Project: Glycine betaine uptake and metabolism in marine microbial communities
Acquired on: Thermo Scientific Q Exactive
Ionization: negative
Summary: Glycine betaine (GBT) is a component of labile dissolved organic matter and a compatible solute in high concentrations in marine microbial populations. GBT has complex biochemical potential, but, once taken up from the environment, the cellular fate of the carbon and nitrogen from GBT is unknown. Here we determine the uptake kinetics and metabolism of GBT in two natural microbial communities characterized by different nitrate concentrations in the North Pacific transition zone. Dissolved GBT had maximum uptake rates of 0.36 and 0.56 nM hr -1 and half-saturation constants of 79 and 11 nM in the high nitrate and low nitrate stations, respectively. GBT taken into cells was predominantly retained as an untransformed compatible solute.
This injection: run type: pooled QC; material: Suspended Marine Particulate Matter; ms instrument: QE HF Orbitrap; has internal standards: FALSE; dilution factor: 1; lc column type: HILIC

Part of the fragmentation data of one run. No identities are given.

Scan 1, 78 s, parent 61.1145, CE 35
HIGH: 60.9919.

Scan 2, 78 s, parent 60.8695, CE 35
HIGH: 60.9919.

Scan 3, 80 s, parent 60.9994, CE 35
HIGH: 60.9919.

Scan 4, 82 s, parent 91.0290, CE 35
HIGH: 74.9896	91.0290	50.0024. MID: 59.9660. LOW: 75.9609	54.9426	62.0101.

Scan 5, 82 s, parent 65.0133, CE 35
HIGH: 65.0133. LOW: 59.2503	62.6935.

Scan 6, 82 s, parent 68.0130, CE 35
HIGH: 68.0130	50.0024. LOW: 62.5503	53.0370.

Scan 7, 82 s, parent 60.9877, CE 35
HIGH: 60.9919.

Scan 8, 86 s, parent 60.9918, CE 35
HIGH: 60.9919.

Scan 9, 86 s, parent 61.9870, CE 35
HIGH: 61.9871	61.9952. LOW: 60.9919.

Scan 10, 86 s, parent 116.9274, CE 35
HIGH: 116.9274	99.9246. LOW: 73.0283.

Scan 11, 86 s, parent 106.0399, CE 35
HIGH: 106.0399. MID: 65.0133	64.0180. LOW: 79.0289	73.9736.

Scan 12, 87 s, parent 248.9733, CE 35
HIGH: 248.9731.

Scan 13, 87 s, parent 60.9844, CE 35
HIGH: 60.9919.

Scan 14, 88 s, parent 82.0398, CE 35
HIGH: 82.0399. MID: 66.0086	65.9974	64.0180	54.8976	54.9360.

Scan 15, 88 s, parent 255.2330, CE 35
HIGH: 255.2329. LOW: 79.9827	95.1072	95.8582.

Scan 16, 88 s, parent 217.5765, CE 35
HIGH: 144.7403	200.8512	153.5788	123.4774	184.3956	65.2745	71.9839	73.9158	54.1822	60.2667	60.2320.

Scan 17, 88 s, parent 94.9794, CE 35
HIGH: 76.9688	94.9794.

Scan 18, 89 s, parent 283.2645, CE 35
HIGH: 283.2643. MID: 217.0121. LOW: 160.8273	65.0613.

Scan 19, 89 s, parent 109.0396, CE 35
HIGH: 67.0289	109.0396. MID: 82.0286	58.0286	68.0131.

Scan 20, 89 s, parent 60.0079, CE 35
HIGH: 60.0079	59.9841.

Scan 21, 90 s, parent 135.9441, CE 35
HIGH: 109.9409	135.9442. LOW: 122.8893.

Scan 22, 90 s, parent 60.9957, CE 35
HIGH: 60.9919.

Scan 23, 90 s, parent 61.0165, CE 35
HIGH: 60.9919.

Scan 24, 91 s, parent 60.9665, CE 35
HIGH: 60.9919.

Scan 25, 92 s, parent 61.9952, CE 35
HIGH: 61.9871	61.9952. LOW: 60.9919.

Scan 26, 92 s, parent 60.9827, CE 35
HIGH: 60.9919.

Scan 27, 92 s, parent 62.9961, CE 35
HIGH: 62.9961. LOW: 60.9920.

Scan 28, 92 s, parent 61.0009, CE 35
HIGH: 60.9919.

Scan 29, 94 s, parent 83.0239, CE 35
HIGH: 83.0239. LOW: 68.0003	51.9475.

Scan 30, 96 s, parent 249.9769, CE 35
HIGH: 249.9775. LOW: 194.0151	223.8703	184.0733.

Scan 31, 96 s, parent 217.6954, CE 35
HIGH: 205.2149	96.8568	57.9221.

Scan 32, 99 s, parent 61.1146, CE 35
HIGH: 60.9919.

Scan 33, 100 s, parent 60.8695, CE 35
HIGH: 60.9919. LOW: 60.9668.

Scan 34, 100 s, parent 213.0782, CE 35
HIGH: 213.0783	64.9691	149.1156. MID: 147.0999	63.9612	93.0528	142.0041	92.0494. LOW: 141.0007	136.0426	137.0461	157.0154	65.9685	156.0119	148.1124	146.0967	134.0274	79.9560.

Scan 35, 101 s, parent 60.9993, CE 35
HIGH: 60.9919.

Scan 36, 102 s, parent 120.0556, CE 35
HIGH: 120.0557. LOW: 61.9872	81.0341	87.0123	82.0320.

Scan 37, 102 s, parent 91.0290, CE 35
HIGH: 74.9896	91.0290	50.0024. MID: 59.9661. LOW: 75.9610	64.0180.

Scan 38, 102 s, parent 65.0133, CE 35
HIGH: 65.0133. LOW: 52.1819.

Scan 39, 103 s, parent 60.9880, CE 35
HIGH: 60.9919.

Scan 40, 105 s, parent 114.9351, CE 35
HIGH: 114.9357. MID: 97.9302. LOW: 71.0126	71.0490.

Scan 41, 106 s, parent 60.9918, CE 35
HIGH: 60.9919.

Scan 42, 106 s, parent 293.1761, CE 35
HIGH: 221.1544	236.1053	220.1468. MID: 193.1593	192.1149	71.0126	96.9589. LOW: 227.9133	293.1786	235.1335	249.1863	272.0848.

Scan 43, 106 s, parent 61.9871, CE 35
HIGH: 61.9872	61.9952. LOW: 60.9919.

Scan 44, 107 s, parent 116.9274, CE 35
HIGH: 116.9274	99.9246. LOW: 73.0283.

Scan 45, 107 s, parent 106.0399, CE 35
HIGH: 106.0399. MID: 65.0133	64.0180. LOW: 86.9830	100.0565.

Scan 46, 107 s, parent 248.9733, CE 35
HIGH: 248.9731.

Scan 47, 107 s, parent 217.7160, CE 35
HIGH: 97.9199	116.9269	163.1236	102.0247.

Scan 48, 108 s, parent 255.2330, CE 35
HIGH: 255.2330. LOW: 86.0430	94.0145	100.8989	97.0468	240.2292	173.1069.

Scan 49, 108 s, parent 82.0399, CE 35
HIGH: 82.0398. MID: 66.0086	64.0181	65.9973	59.9116.

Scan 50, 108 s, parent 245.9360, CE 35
HIGH: 165.9783. LOW: 227.9120	150.9696.

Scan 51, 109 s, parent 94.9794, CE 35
HIGH: 76.9688	94.9794.

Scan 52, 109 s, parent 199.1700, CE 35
HIGH: 199.1699. LOW: 61.9758	132.9502	165.9915	58.8876.

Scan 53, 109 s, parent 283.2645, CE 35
HIGH: 283.2643. MID: 217.0211	217.0075. LOW: 126.9694	107.8679	55.9718.

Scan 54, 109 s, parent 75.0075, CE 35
HIGH: 75.0076	59.9661. MID: 55.4845.

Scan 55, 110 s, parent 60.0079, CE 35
HIGH: 60.0079	59.9841.

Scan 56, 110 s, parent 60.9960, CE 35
HIGH: 60.9919.

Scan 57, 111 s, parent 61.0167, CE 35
HIGH: 60.9919.

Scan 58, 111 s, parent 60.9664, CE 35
HIGH: 60.9919.

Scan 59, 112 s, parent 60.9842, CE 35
HIGH: 60.9919.

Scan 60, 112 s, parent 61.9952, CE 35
HIGH: 61.9872	61.9952. LOW: 60.9919.
